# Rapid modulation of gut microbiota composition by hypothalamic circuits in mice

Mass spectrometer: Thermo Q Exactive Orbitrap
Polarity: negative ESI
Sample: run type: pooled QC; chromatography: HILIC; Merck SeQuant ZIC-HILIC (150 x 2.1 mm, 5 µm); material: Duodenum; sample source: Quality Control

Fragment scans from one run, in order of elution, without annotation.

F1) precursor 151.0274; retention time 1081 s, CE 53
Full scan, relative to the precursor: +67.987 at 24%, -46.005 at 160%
64.173 45
79.240 50
130.816 55
151.028 100

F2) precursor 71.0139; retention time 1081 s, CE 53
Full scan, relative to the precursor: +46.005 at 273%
64.718 13
71.014 100

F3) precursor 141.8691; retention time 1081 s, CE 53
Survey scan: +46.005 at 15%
54.704 78
58.317 71
119.748 100

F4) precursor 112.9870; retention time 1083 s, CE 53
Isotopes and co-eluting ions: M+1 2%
68.996 100
112.987 3

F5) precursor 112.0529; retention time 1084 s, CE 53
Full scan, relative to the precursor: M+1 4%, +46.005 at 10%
53.005 5
63.043 5
91.990 9
112.053 100

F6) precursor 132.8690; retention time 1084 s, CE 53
52.946 16
68.996 75
71.014 28
73.099 18
91.991 21
115.005 30
132.869 100

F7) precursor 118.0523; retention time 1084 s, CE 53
54.284 71
62.365 86
66.572 78
67.103 87
68.158 87
77.864 92
91.990 91
114.421 100

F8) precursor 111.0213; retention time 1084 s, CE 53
68.079 37
72.953 46
75.041 42
111.021 100

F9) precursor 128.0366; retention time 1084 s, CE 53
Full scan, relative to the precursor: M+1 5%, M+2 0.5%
55.961 38
84.471 40
84.944 100
86.509 39
96.061 35
118.433 42
125.205 41

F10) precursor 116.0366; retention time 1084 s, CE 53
65.732 80
76.844 95
86.511 100

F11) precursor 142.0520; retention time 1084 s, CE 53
67.540 64
91.992 100
100.086 68
110.666 74
118.586 80

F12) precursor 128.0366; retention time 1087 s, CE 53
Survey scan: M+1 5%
87.007 6
93.980 5
125.906 5
128.037 100
